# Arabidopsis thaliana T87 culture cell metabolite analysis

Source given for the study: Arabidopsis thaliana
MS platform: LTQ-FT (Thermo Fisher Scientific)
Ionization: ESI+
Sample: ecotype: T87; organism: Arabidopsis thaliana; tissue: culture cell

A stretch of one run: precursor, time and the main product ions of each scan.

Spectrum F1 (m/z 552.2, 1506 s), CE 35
325.2 | 13 / 343.0 | 100 / 372.7 | 4

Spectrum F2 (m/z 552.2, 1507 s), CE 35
325.2 | 13 / 343.0 | 100 / 372.4 | 2 / 373.0 | 2 / 503.1 | 2

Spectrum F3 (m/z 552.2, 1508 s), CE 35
325.1 | 14 / 343.0 | 100 / 372.5 | 4 / 373.1 | 2 / 503.1 | 3 / 520.8 | 2 / 533.0 | 3

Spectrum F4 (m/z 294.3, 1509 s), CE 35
173.0 | 2 / 249.0 | 100 / 250.1 | 11

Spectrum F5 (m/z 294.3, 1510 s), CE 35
173.0 | 2 / 249.0 | 100 / 250.1 | 9

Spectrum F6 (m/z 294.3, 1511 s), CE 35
173.0 | 2 / 249.0 | 100 / 250.1 | 10

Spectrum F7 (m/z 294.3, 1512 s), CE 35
173.1 | 2 / 249.0 | 100 / 250.1 | 7

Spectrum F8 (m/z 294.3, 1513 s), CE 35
173.0 | 3 / 249.1 | 100 / 250.0 | 10

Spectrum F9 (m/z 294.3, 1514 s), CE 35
173.1 | 3 / 249.0 | 100 / 250.1 | 9

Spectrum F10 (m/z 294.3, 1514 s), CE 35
249.0 | 100 / 250.2 | 9

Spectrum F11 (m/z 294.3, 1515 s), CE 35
173.1 | 2 / 249.0 | 100 / 250.1 | 10

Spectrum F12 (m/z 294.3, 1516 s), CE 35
173.1 | 2 / 249.1 | 100 / 250.0 | 10

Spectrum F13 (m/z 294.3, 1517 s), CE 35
173.1 | 3 / 249.0 | 100 / 250.1 | 9

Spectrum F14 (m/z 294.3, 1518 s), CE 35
173.0 | 2 / 249.0 | 100 / 250.0 | 6

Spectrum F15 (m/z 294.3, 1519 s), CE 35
173.0 | 3 / 249.0 | 100 / 250.1 | 12

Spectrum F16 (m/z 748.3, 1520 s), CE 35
231.1 | 2 / 315.2 | 2 / 337.0 | 2 / 341.1 | 9 / 343.2 | 3 / 349.3 | 2 / 355.0 | 2 / 367.1 | 2 / 473.1 | 3 / 485.2 | 5 / 489.2 | 10 / 491.1 | 10 / 503.1 | 100 / 515.1 | 18 / 520.0 | 7 / 520.8 | 69 / 533.0 | 23 / 550.9 | 60 / 568.8 | 9 / 665.0 | 2

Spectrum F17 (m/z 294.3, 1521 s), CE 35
173.0 | 3 / 249.1 | 100 / 250.2 | 10

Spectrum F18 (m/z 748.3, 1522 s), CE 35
341.1 | 7 / 343.1 | 2 / 361.1 | 3 / 367.0 | 3 / 473.2 | 3 / 485.3 | 6 / 489.1 | 9 / 491.0 | 8 / 503.1 | 100 / 515.1 | 15 / 519.7 | 7 / 520.3 | 13 / 521.0 | 59 / 533.0 | 22 / 550.8 | 57 / 568.9 | 7 / 664.9 | 2 / 729.4 | 2

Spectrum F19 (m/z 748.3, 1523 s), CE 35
341.1 | 6 / 367.1 | 2 / 473.3 | 3 / 485.1 | 4 / 489.1 | 9 / 491.1 | 8 / 497.2 | 2 / 503.1 | 100 / 515.0 | 14 / 520.0 | 10 / 520.8 | 60 / 532.5 | 3 / 533.2 | 17 / 550.8 | 52 / 568.7 | 6 / 665.0 | 2

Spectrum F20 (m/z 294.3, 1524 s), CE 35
173.1 | 3 / 249.1 | 100 / 250.1 | 10

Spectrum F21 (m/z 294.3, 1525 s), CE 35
172.9 | 2 / 249.0 | 100 / 250.1 | 9

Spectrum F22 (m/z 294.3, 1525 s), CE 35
249.1 | 100 / 250.0 | 10

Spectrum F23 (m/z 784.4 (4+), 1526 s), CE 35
455.2 | 4 / 565.1 | 5 / 568.3 | 9 / 569.2 | 3 / 603.0 | 3 / 625.4 | 3 / 651.9 | 5 / 665.4 | 7 / 819.0 | 5 / 837.7 | 12 / 838.6 | 6 / 846.9 | 27 / 847.7 | 48 / 851.0 | 4 / 856.2 | 4 / 856.9 | 100 / 894.8 | 27 / 903.8 | 14 / 904.7 | 5 / 932.1 | 14 / 932.9 | 9 / 965.1 | 26 / 965.9 | 10 / 977.0 | 14 / 977.8 | 36 / 1008.1 | 3 / 1012.5 | 5 / 1013.2 | 14

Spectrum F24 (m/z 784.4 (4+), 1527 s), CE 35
565.3 | 8 / 568.2 | 10 / 569.3 | 5 / 592.0 | 6 / 665.2 | 6 / 722.0 | 7 / 837.7 | 23 / 838.6 | 9 / 847.0 | 45 / 847.7 | 56 / 848.6 | 7 / 850.7 | 5 / 856.4 | 25 / 857.1 | 100 / 894.4 | 20 / 895.0 | 11 / 903.8 | 11 / 904.5 | 6 / 932.1 | 17 / 933.3 | 5 / 964.8 | 13 / 965.6 | 26 / 977.3 | 46 / 978.1 | 16 / 1012.7 | 21 / 1013.8 | 11 / 1182.5 | 8 / 1329.4 | 5

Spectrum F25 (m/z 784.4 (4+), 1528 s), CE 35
455.1 | 7 / 565.2 | 11 / 568.2 | 10 / 603.1 | 5 / 651.8 | 6 / 665.5 | 9 / 675.8 | 5 / 837.6 | 17 / 838.3 | 11 / 847.0 | 57 / 847.7 | 52 / 848.4 | 9 / 856.5 | 39 / 857.1 | 100 / 894.4 | 28 / 895.0 | 22 / 903.5 | 12 / 904.3 | 13 / 932.0 | 15 / 932.6 | 14 / 965.1 | 35 / 965.8 | 11 / 977.2 | 55 / 978.2 | 20 / 1012.5 | 17 / 1013.4 | 22 / 1182.4 | 8 / 1183.4 | 5

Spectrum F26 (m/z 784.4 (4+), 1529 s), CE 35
455.1 | 11 / 565.1 | 7 / 568.3 | 14 / 591.9 | 7 / 665.6 | 7 / 675.4 | 10 / 722.1 | 8 / 818.7 | 10 / 837.8 | 27 / 847.3 | 99 / 848.1 | 28 / 856.5 | 58 / 857.1 | 100 / 894.2 | 31 / 895.0 | 29 / 903.4 | 11 / 904.2 | 15 / 932.0 | 20 / 932.9 | 12 / 965.3 | 53 / 966.2 | 7 / 977.3 | 51 / 978.2 | 28 / 980.4 | 7 / 1012.8 | 29 / 1013.7 | 15 / 1069.4 | 6 / 1329.6 | 8

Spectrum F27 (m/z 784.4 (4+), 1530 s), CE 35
455.1 | 6 / 565.4 | 11 / 568.2 | 15 / 625.3 | 6 / 665.5 | 8 / 754.1 | 9 / 766.3 | 6 / 818.6 | 6 / 837.7 | 22 / 847.3 | 100 / 848.0 | 20 / 848.7 | 9 / 856.6 | 83 / 857.3 | 68 / 894.4 | 35 / 895.2 | 19 / 903.9 | 24 / 931.8 | 12 / 932.4 | 20 / 965.3 | 56 / 976.9 | 24 / 977.8 | 36 / 978.5 | 6 / 1012.8 | 26 / 1013.8 | 13 / 1069.5 | 6 / 1182.4 | 7 / 1329.6 | 7

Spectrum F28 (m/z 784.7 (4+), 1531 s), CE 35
455.2 | 5 / 565.2 | 7 / 568.2 | 7 / 569.3 | 4 / 592.2 | 5 / 665.4 | 7 / 721.9 | 7 / 754.1 | 9 / 755.3 | 5 / 766.1 | 4 / 818.7 | 5 / 837.7 | 15 / 838.4 | 5 / 847.2 | 62 / 848.1 | 22 / 850.6 | 5 / 856.2 | 4 / 857.0 | 100 / 894.5 | 35 / 903.6 | 15 / 932.2 | 23 / 933.2 | 4 / 965.3 | 35 / 977.3 | 35 / 978.3 | 13 / 1012.7 | 17 / 1013.8 | 11 / 1329.6 | 7

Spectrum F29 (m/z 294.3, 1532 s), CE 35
173.1 | 3 / 249.0 | 100 / 250.1 | 9

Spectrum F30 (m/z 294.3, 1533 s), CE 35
249.1 | 100 / 250.1 | 8

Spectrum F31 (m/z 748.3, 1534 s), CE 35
341.1 | 3 / 349.1 | 3 / 473.1 | 2 / 485.2 | 3 / 489.1 | 10 / 491.0 | 9 / 503.1 | 100 / 515.1 | 11 / 519.9 | 10 / 520.8 | 71 / 533.1 | 17 / 550.8 | 58 / 681.3 | 3

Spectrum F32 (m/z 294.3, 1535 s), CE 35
173.0 | 3 / 249.0 | 100 / 250.0 | 9

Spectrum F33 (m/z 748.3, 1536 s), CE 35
341.1 | 4 / 343.1 | 3 / 367.1 | 3 / 473.1 | 3 / 485.2 | 5 / 489.2 | 12 / 491.0 | 9 / 503.1 | 100 / 515.0 | 10 / 520.1 | 17 / 520.8 | 68 / 533.0 | 21 / 550.3 | 7 / 551.0 | 47 / 587.4 | 3 / 626.3 | 3 / 681.7 | 2

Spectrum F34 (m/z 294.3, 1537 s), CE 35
173.0 | 2 / 249.1 | 100 / 250.2 | 9

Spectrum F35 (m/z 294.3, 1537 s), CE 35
173.0 | 2 / 249.0 | 100 / 250.1 | 9

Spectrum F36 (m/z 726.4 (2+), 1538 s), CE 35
288.1 | 15 / 406.9 | 25 / 435.0 | 87 / 436.0 | 15 / 548.1 | 54 / 549.1 | 17 / 635.1 | 17 / 640.1 | 37 / 660.1 | 51 / 660.9 | 17 / 664.9 | 61 / 665.6 | 39 / 674.0 | 100 / 674.8 | 29 / 685.4 | 26 / 686.5 | 16 / 702.4 | 25 / 703.5 | 15 / 717.5 | 15 / 799.5 | 68 / 800.4 | 28 / 904.5 | 40 / 905.5 | 15 / 912.5 | 26 / 977.3 | 53 / 978.2 | 21 / 1017.5 | 25 / 1018.6 | 18

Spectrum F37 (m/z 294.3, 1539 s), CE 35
173.0 | 2 / 249.0 | 100 / 250.2 | 11

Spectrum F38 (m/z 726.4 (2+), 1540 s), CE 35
287.9 | 24 / 407.0 | 19 / 435.0 | 79 / 436.2 | 17 / 475.3 | 18 / 548.0 | 52 / 549.0 | 14 / 635.1 | 14 / 640.0 | 23 / 660.1 | 56 / 665.0 | 64 / 665.9 | 14 / 674.0 | 100 / 675.0 | 23 / 685.5 | 14 / 686.5 | 21 / 695.8 | 14 / 702.4 | 34 / 708.7 | 18 / 799.4 | 48 / 800.5 | 23 / 904.5 | 26 / 905.6 | 19 / 912.5 | 21 / 977.3 | 64 / 978.4 | 22 / 1233.6 | 20 / 1234.5 | 14

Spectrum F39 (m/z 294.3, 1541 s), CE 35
249.1 | 100 / 250.0 | 10

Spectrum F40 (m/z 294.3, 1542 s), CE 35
173.0 | 3 / 249.1 | 100 / 250.1 | 11

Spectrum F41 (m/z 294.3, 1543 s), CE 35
172.9 | 2 / 249.0 | 100 / 250.1 | 11

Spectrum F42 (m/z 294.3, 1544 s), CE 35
173.0 | 2 / 249.1 | 100 / 250.1 | 10

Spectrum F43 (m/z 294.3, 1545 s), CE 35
173.0 | 3 / 249.0 | 100 / 250.0 | 9

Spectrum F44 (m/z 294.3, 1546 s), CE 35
173.1 | 2 / 249.0 | 100 / 250.0 | 9

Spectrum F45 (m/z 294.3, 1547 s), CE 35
173.0 | 2 / 249.0 | 100 / 250.0 | 9

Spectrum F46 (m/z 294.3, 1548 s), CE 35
173.1 | 2 / 249.1 | 100 / 250.1 | 10

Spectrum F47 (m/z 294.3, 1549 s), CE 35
249.1 | 100 / 250.1 | 7

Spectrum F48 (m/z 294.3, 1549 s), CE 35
173.1 | 2 / 249.0 | 100 / 250.2 | 8

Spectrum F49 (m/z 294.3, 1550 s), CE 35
173.1 | 2 / 249.0 | 100 / 250.1 | 12

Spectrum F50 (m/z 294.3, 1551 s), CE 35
173.1 | 2 / 249.1 | 100 / 250.1 | 9

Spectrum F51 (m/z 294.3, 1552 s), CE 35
173.1 | 2 / 249.1 | 100 / 250.1 | 8
